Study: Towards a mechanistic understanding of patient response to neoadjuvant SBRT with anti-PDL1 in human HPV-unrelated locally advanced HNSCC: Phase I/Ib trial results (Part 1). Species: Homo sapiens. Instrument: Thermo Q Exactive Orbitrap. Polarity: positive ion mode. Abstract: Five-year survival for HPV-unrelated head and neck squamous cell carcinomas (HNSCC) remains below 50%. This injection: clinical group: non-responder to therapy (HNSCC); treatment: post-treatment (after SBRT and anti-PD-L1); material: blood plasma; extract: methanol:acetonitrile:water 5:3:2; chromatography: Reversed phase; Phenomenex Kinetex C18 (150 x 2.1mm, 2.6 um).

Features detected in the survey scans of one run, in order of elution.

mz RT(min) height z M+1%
167.056 3.54 4.3e4 - -
150.086 3.54 3.9e4 - -
209.103 3.54 3.9e4 - -
178.991 3.54 3.4e4 - -
199.180 3.54 2.5e4 - -
299.079 3.54 2.2e4 - -
184.957 3.54 2.2e4 - -
127.062 3.54 2.1e4 - -
92.038 3.54 1.6e4 - -
299.258 3.55 3.5e4 - -
429.088 3.55 2.4e4 - -
585.270 3.56 1.6e5 1 44
584.262 3.56 8.2e4 - -
369.351 3.56 1.1e5 1 30
299.139 3.56 5.1e4 - -
150.066 3.57 2.3e5 - -
178.097 3.57 3.0e4 - -
281.051 3.57 2.5e4 - -
206.067 3.57 2.4e4 - -
126.079 3.58 5.0e4 - -
112.040 3.58 3.0e4 - -
106.053 3.58 2.9e4 - -
240.232 3.58 2.8e4 - -
116.107 3.58 2.2e4 - -
100.113 3.58 2.1e4 - -
139.074 3.58 2.3e5 - -
123.079 3.58 1.4e5 - -
463.130 3.58 7.7e4 1 44
183.088 3.58 4.9e4 - -
594.158 3.58 4.6e4 - -
171.076 3.58 4.6e4 - -
180.113 3.58 3.5e4 - -
197.103 3.59 2.9e5 - -
97.064 3.59 2.6e5 - -
200.093 3.59 2.4e5 - -
98.048 3.59 2.0e5 - -
193.108 3.59 1.8e5 - -
123.075 3.59 1.8e5 - -
191.093 3.59 1.7e5 - -
445.120 3.59 1.6e5 - -
174.090 3.59 1.6e5 - -
297.082 3.59 1.5e5 - -
136.051 3.59 1.4e5 - -
206.104 3.59 1.3e5 - -
105.045 3.59 1.2e5 - -
121.076 3.59 1.2e5 - -
132.056 3.59 1.2e5 - -
168.077 3.59 1.2e5 - -
173.082 3.59 1.2e5 - -
111.079 3.59 1.2e5 - -
519.139 3.59 1.1e5 - -
220.119 3.59 1.1e5 - -
146.071 3.59 1.1e5 - -
149.095 3.59 9.9e4 - -
119.061 3.59 9.6e4 - -
151.074 3.59 9.4e4 - -
133.051 3.59 9.4e4 - -
141.079 3.59 9.3e4 - -
214.109 3.59 8.7e4 - -
165.090 3.59 7.9e4 - -
106.040 3.59 7.7e4 - -
103.051 3.59 7.6e4 - -
187.098 3.59 7.6e4 - -
82.042 3.59 7.1e4 - -
108.069 3.59 6.8e4 - -
126.055 3.59 6.5e4 - -
162.066 3.59 6.4e4 - -
204.124 3.59 6.0e4 - -
79.042 3.59 6.0e4 - -
391.284 3.59 5.8e4 - -
109.064 3.59 5.7e4 - -
160.087 3.59 5.5e4 - -
229.120 3.59 5.3e4 - -
225.060 3.59 5.3e4 - -
189.077 3.59 5.1e4 - -
168.040 3.59 5.0e4 - -
225.098 3.59 4.9e4 - -
114.055 3.59 4.9e4 - -
216.088 3.59 4.6e4 - -
192.088 3.59 4.4e4 - -
215.104 3.59 4.3e4 - -
142.110 3.59 4.1e4 - -
178.072 3.59 4.0e4 - -
124.063 3.59 4.0e4 - -
668.176 3.59 4.0e4 - -
257.114 3.59 3.9e4 - -
206.140 3.59 3.8e4 - -
158.071 3.59 3.8e4 - -
222.098 3.59 3.8e4 - -
108.045 3.59 3.8e4 - -
203.093 3.59 3.5e4 - -
133.076 3.59 3.4e4 - -
164.093 3.59 3.3e4 - -
201.101 3.59 3.3e4 - -
138.055 3.59 3.3e4 - -
86.072 3.59 3.3e4 - -
595.135 3.59 3.2e4 - -
243.099 3.59 3.2e4 - -
86.037 3.59 3.0e4 - -
127.070 3.59 2.9e4 - -
139.988 3.59 2.9e4 - -
130.098 3.59 2.8e4 - -
118.040 3.59 2.6e4 - -
256.263 3.59 2.6e4 - -
413.266 3.59 2.5e4 - -
555.176 3.59 2.3e4 - -
158.081 3.59 2.3e4 - -
86.074 3.59 2.2e4 - -
170.096 3.59 2.1e4 - -
102.092 3.59 1.2e5 - -
269.211 3.59 2.7e4 - -
83.487 3.60 5.0e4 - -
85.048 3.60 2.4e4 - -
139.098 3.61 6.4e4 - -
127.106 3.61 3.5e4 - -
73.049 3.61 3.3e4 - -
184.957 3.61 2.1e4 - -
168.065 3.61 2.0e4 - -
153.090 3.62 2.3e5 - -
82.053 3.62 1.9e5 - -
86.044 3.62 1.7e5 - -
198.087 3.62 7.5e4 - -
207.124 3.62 5.9e4 - -
241.119 3.62 4.5e4 - -
66.035 3.62 4.4e4 - -
164.095 3.62 4.0e4 - -
86.037 3.62 4.0e4 - -
143.045 3.62 3.0e4 - -
219.107 3.62 2.9e4 - -
611.167 3.62 2.9e4 - -
788.608 3.62 1.9e4 - -
126.066 3.62 2.7e5 - -
165.077 3.62 2.7e5 - -
114.067 3.62 2.5e5 - -
112.063 3.62 2.4e5 - -
112.051 3.62 2.3e5 - -
141.066 3.62 1.5e5 - -
188.093 3.62 1.3e5 - -
79.030 3.62 1.2e5 - -
178.085 3.62 1.2e5 - -
181.072 3.62 1.0e5 - -
163.061 3.62 9.8e4 - -
205.108 3.62 9.1e4 - -
178.109 3.62 8.0e4 - -
96.064 3.62 7.9e4 - -
162.085 3.62 7.8e4 - -
182.092 3.62 7.6e4 - -
73.053 3.62 7.5e4 - -
139.050 3.62 7.4e4 - -
165.983 3.62 6.7e4 - -
162.103 3.62 5.9e4 - -
138.086 3.62 5.7e4 - -
167.101 3.62 4.9e4 - -
125.035 3.62 3.6e4 - -
197.067 3.62 3.5e4 - -
189.101 3.62 3.2e4 - -
83.037 3.62 3.1e4 - -
231.135 3.62 3.1e4 - -
108.064 3.62 2.5e4 - -
137.107 3.63 2.6e4 - -
78.011 3.63 2.3e4 - -
142.123 3.63 2.0e4 - -
89.508 3.63 2.0e4 - -
113.060 3.64 5.0e4 - -
239.118 3.64 4.9e4 - -
221.140 3.64 2.2e4 - -
94.053 3.64 2.7e5 - -
104.107 3.64 2.4e5 - -
176.106 3.64 1.8e5 - -
155.129 3.64 1.2e5 - -
190.109 3.64 1.1e5 - -
128.058 3.64 8.9e4 - -
112.095 3.64 5.0e4 - -
116.107 3.64 4.5e4 - -
106.050 3.64 4.0e4 - -
169.108 3.64 3.8e4 - -
144.102 3.64 3.5e4 - -
610.183 3.64 3.3e4 - -
157.097 3.64 2.6e4 - -
135.092 3.64 2.4e4 - -
148.051 3.64 2.3e4 - -
356.070 3.64 2.3e4 - -
178.117 3.64 2.1e4 - -
297.242 3.64 1.9e4 - -
182.985 3.65 2.3e5 - -
190.071 3.65 9.2e4 - -
178.991 3.65 6.0e4 - -
138.995 3.65 5.3e4 - -
180.090 3.65 5.0e4 - -
447.117 3.65 4.3e4 - -
245.114 3.65 4.0e4 - -
155.101 3.65 3.7e4 - -
216.124 3.65 6.3e4 - -
111.056 3.66 2.8e5 - -
138.103 3.66 2.5e5 - -
70.066 3.66 2.4e5 - -
129.066 3.66 2.2e5 - -
156.077 3.66 2.0e5 - -
74.048 3.66 1.9e5 - -
86.061 3.66 1.9e5 - -
97.040 3.66 1.7e5 - -
125.082 3.66 1.7e5 - -
92.035 3.66 1.7e5 - -
154.061 3.66 1.6e5 - -
102.055 3.66 1.6e5 - -
115.087 3.66 1.5e5 - -
84.033 3.66 1.3e5 - -
127.050 3.66 1.3e5 - -
93.045 3.66 1.2e5 - -
123.092 3.66 1.2e5 - -
128.082 3.66 1.1e5 - -
73.040 3.66 1.1e5 - -
167.129 3.66 1.0e5 - -
117.030 3.66 9.6e4 - -
156.040 3.66 9.2e4 - -
117.022 3.66 8.9e4 - -
139.061 3.66 8.6e4 - -
172.072 3.66 8.5e4 - -
131.045 3.66 8.4e4 - -
142.097 3.66 8.4e4 - -
88.040 3.66 8.2e4 - -
145.061 3.66 8.1e4 - -
82.946 3.66 7.7e4 - -
133.061 3.66 7.7e4 - -
114.103 3.66 6.8e4 - -
128.046 3.66 6.7e4 - -
170.056 3.66 6.2e4 - -
99.019 3.66 6.0e4 - -
126.030 3.66 6.0e4 - -
94.066 3.66 4.6e4 - -
152.045 3.66 4.5e4 - -
164.118 3.66 4.4e4 - -
186.087 3.66 4.1e4 - -
142.134 3.66 4.0e4 - -
155.118 3.66 3.9e4 - -
96.922 3.66 3.9e4 - -
114.043 3.66 3.8e4 - -
119.019 3.66 3.8e4 - -
156.113 3.66 3.6e4 - -
92.027 3.66 3.5e4 - -
234.098 3.66 3.4e4 - -
758.567 3.66 3.2e4 - -
146.048 3.66 3.1e4 - -
153.066 3.66 3.0e4 - -
127.123 3.66 2.9e4 - -
167.930 3.66 2.8e4 - -
259.130 3.66 2.4e4 - -
96.081 3.66 2.3e4 - -
135.055 3.66 2.2e4 - -
142.050 3.66 2.1e4 - -
136.070 3.66 2.0e4 - -
140.045 3.67 2.1e5 - -
82.066 3.67 1.7e5 - -
88.076 3.67 1.2e5 - -
102.075 3.67 1.2e5 - -
113.035 3.67 9.4e4 - -
110.035 3.67 5.4e4 - -
83.486 3.67 4.9e4 - -
82.639 3.67 4.8e4 - -
123.043 3.67 4.3e4 - -
86.037 3.67 4.0e4 - -
158.056 3.67 4.0e4 - -
70.030 3.67 3.8e4 - -
122.035 3.67 3.7e4 - -
283.263 3.67 3.4e4 - -
239.104 3.67 3.2e4 - -
138.906 3.67 2.6e4 - -
199.180 3.67 2.1e4 - -
80.949 3.68 2.5e5 - -
165.113 3.68 1.6e5 - -
593.157 3.68 8.2e4 - -
174.077 3.68 8.0e4 - -
139.087 3.68 6.8e4 - -
158.092 3.68 6.5e4 - -
136.022 3.68 6.0e4 - -
667.176 3.68 5.5e4 - -
162.077 3.68 4.6e4 - -
149.045 3.68 4.0e4 - -
83.025 3.68 3.7e4 - -
192.101 3.68 2.8e4 - -
121.040 3.68 2.4e4 - -
356.070 3.68 2.2e4 - -
228.124 3.68 2.2e4 - -
152.070 3.68 2.2e4 - -
99.092 3.68 2.3e5 - -
123.067 3.68 1.9e5 - -
176.093 3.68 1.2e5 - -
150.090 3.68 1.1e5 - -
151.061 3.68 9.7e4 - -
141.079 3.68 8.7e4 - -
157.061 3.68 6.9e4 - -
166.061 3.68 6.7e4 - -
224.063 3.68 6.5e4 - -
113.060 3.68 5.5e4 - -
169.072 3.68 4.9e4 - -
255.232 3.68 4.5e4 - -
103.087 3.68 4.5e4 - -
97.053 3.68 4.2e4 - -
218.140 3.68 3.2e4 - -
253.216 3.68 2.9e4 - -
595.156 3.68 2.6e4 - -
168.096 3.68 2.5e4 - -
131.053 3.68 1.9e4 - -
104.107 3.69 2.8e5 - -
140.058 3.69 5.2e4 - -
118.065 3.69 3.7e4 - -
176.082 3.69 2.6e4 - -
153.113 3.69 2.7e5 - -
150.103 3.69 1.9e5 - -
113.108 3.69 1.5e5 - -
125.108 3.69 1.2e5 - -
140.118 3.69 1.1e5 - -
152.118 3.69 9.1e4 - -
192.124 3.69 8.2e4 - -
170.092 3.69 7.0e4 - -
179.129 3.69 6.8e4 - -
122.059 3.69 6.2e4 - -
129.102 3.69 5.6e4 - -
139.123 3.69 5.0e4 - -
194.140 3.69 4.9e4 - -
169.145 3.69 4.9e4 - -
119.082 3.69 4.5e4 - -
703.213 3.69 4.0e4 - -
166.134 3.69 4.0e4 - -
168.113 3.69 3.9e4 - -
191.129 3.69 3.6e4 - -
254.248 3.69 3.5e4 - -
86.074 3.69 2.4e4 - -
208.083 3.69 2.4e4 - -
211.119 3.69 1.8e4 - -
177.113 3.70 2.3e5 - -
127.087 3.70 1.9e5 - -
137.090 3.70 7.4e4 - -
98.080 3.70 7.2e4 - -
355.070 3.70 7.2e4 - -
83.082 3.70 4.9e4 - -
110.060 3.70 4.6e4 - -
83.041 3.70 4.4e4 - -
89.072 3.70 4.4e4 - -
232.119 3.70 4.2e4 - -
179.056 3.70 4.0e4 - -
73.077 3.70 3.9e4 - -
243.099 3.70 3.4e4 - -
121.051 3.70 3.2e4 - -
322.077 3.70 3.2e4 - -
198.107 3.70 3.1e4 - -
70.041 3.70 2.9e4 - -
271.226 3.70 2.8e4 - -
281.247 3.70 2.5e4 - -
203.112 3.70 2.5e4 - -
158.081 3.70 2.3e4 - -
135.067 3.71 2.7e5 - -
164.101 3.71 2.5e5 - -
100.059 3.71 2.1e5 - -
180.077 3.71 1.0e5 - -
162.090 3.71 1.0e5 - -
204.088 3.71 9.7e4 - -
181.108 3.71 7.9e4 - -
180.100 3.71 7.9e4 - -
98.061 3.71 7.7e4 - -
189.113 3.71 7.2e4 - -
141.102 3.71 6.2e4 - -
82.042 3.71 6.1e4 - -
186.077 3.71 6.1e4 - -
144.065 3.71 5.5e4 - -
128.071 3.71 5.5e4 - -
520.139 3.71 5.3e4 - -
82.030 3.71 4.6e4 - -
176.101 3.71 3.5e4 - -
86.084 3.71 3.4e4 - -
85.068 3.71 3.3e4 - -
230.103 3.71 3.3e4 - -
138.055 3.71 2.9e4 - -
137.095 3.71 2.6e4 - -
205.096 3.71 2.6e4 - -
109.051 3.71 2.5e4 - -
155.056 3.71 2.0e4 - -
159.113 3.71 1.8e4 - -
195.088 3.71 1.3e5 - -
125.084 3.71 4.7e4 - -
97.053 3.71 4.0e4 - -
224.012 3.71 3.6e4 - -
87.045 3.71 1.9e4 - -
98.035 3.71 1.7e4 - -
166.080 3.72 2.1e4 - -
702.213 3.72 7.3e4 - -
121.975 3.72 3.8e4 - -
86.037 3.72 2.9e4 - -
173.079 3.72 2.6e4 - -
118.069 3.72 2.1e4 - -
170.096 3.72 1.5e4 - -
368.425 3.73 1.7e4 - -
338.341 3.75 4.3e4 - -
840.524 3.75 3.0e4 - -
866.540 3.75 1.4e4 - -
97.053 3.75 1.9e4 - -
89.069 3.78 2.5e5 - -
158.964 3.78 2.0e5 - -
216.923 3.78 1.6e5 - -
218.920 3.78 6.4e4 - -
